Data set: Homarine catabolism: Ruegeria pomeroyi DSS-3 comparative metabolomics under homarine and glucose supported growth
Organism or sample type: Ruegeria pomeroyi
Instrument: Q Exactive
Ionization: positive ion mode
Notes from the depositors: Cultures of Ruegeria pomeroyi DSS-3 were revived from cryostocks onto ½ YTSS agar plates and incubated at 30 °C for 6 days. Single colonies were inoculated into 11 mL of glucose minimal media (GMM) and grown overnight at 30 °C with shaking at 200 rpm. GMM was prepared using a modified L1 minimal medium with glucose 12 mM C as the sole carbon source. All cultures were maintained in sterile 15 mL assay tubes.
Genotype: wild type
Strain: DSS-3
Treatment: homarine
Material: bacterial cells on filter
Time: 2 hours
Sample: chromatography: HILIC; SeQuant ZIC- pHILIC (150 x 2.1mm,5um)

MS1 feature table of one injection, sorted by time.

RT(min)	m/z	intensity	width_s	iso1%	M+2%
17.21	239.985	1.6e4	108	-	-
17.23	136.946	2.1e4	49	-	-
17.23	221.071	1.8e4	47	-	-
17.24	100.113	1.1e5	107	-	-
17.24	94.546	3.1e4	24	-	-
17.24	317.078	1.7e4	12	-	-
17.28	133.097	3.8e4	25	-	-
17.29	186.944	1.2e5	264	-	-
17.29	95.050	3.9e4	20	-	-
17.32	122.970	2.2e4	91	-	-
17.32	94.547	1.7e4	36	-	-
17.32	173.993	1.6e4	27	-	-
17.32	200.042	1.6e4	52	-	-
17.35	141.000	7.1e4	21	-	-
17.39	95.050	3.7e4	11	-	-
17.39	252.916	1.6e4	28	-	-
17.40	167.047	1.6e4	72	-	-
17.43	226.937	2.8e4	178	-	-
17.43	179.997	1.8e4	25	-	-
17.48	165.031	2.0e4	94	-	-
17.53	66.035	1.6e4	61	-	-
17.56	283.954	2.1e4	9	-	-
17.58	143.011	3.6e4	309	-	-
17.58	108.058	2.0e4	24	-	-
17.66	111.069	8.6e4	184	-	-
17.66	98.995	1.7e4	113	-	-
17.73	95.050	4.3e4	19	-	-
17.73	158.077	2.9e4	156	-	-
17.78	131.118	2.2e4	152	-	-
17.78	108.057	2.0e4	22	-	-
17.78	317.078	1.6e4	18	-	-
17.80	102.092	7.3e4	428	-	-
17.84	67.042	1.7e4	96	-	-
17.88	156.077	4.1e4	146	-	-
17.89	200.042	1.9e4	29	-	-
17.89	341.942	1.6e4	15	-	-
17.92	142.123	1.9e4	18	-	-
18.02	108.058	2.0e4	14	-	-
18.03	82.053	1.7e4	41	-	-
18.05	85.077	6.2e4	4	-	-
18.08	124.076	2.9e4	89	-	-
18.10	61.068	1.8e4	26	-	-
18.16	95.050	4.5e4	25	-	-
18.18	100.076	1.2e5	168	-	-
18.18	98.072	6.7e4	215	-	-
18.18	187.978	1.6e4	89	-	-
18.35	95.050	4.4e4	12	-	-
18.37	270.129	2.4e4	23	-	-
18.40	216.095	1.6e4	30	-	-
18.43	148.061	2.3e4	69	-	-
18.45	94.046	1.8e5	29	-	-
18.45	96.081	1.6e4	41	-	-
18.46	269.125	1.7e5	58	-	-
18.46	87.092	4.9e4	4	-	-
18.49	165.031	1.7e4	36	-	-
18.49	222.058	1.6e4	60	-	-
18.51	101.071	1.5e5	84	-	-
18.51	95.050	4.8e4	11	-	-
18.51	137.116	1.8e4	149	-	-
18.51	223.021	1.8e4	148	-	-
18.53	176.140	5.7e4	455	-	-
18.53	108.058	1.8e4	14	-	-
18.53	184.038	1.7e4	120	-	-
18.54	122.007	1.9e5	86	-	-
18.59	168.946	1.6e4	39	-	-
18.60	85.077	9.2e4	4	-	-
18.60	103.087	7.4e4	4	-	-
18.60	119.083	4.4e4	5	-	-
18.60	229.199	3.8e4	391	-	-
18.60	314.002	1.6e4	59	-	-
18.62	101.108	2.8e4	182	-	-
18.62	305.936	1.7e4	16	-	-
18.62	492.324	1.7e4	113	-	-
18.64	84.064	9.5e4	39	-	-
18.65	118.123	4.4e4	727	-	-
18.72	201.039	2.0e4	128	-	-
18.76	61.049	1.3e5	314	-	-
18.81	183.102	1.8e4	47	-	-
18.86	95.050	5.2e4	16	-	-
18.86	97.077	4.3e4	23	-	-
18.87	77.043	1.6e5	27	-	-
18.91	311.966	1.6e4	22	-	-
18.94	95.069	3.6e4	12	-	-
18.94	341.942	2.0e4	44	-	-
18.95	122.060	1.7e4	10	-	-
18.98	94.046	1.9e5	26	-	-
19.02	77.043	1.6e5	34	-	-
19.02	123.100	7.5e4	234	-	-
19.03	179.035	2.8e4	44	-	-
19.03	256.227	1.9e4	71	-	-
19.03	117.103	1.6e4	39	-	-
19.05	95.050	5.4e4	6	-	-
19.11	400.888	3.0e4	71	-	-
19.11	149.060	2.1e4	14	-	-
19.13	441.902	1.9e4	107	-	-
19.13	173.993	1.7e4	30	-	-
19.16	304.992	1.9e4	132	-	-
19.19	94.547	1.9e4	10	-	-
19.22	216.095	2.1e4	47	-	-
19.24	108.058	1.6e4	50	-	-
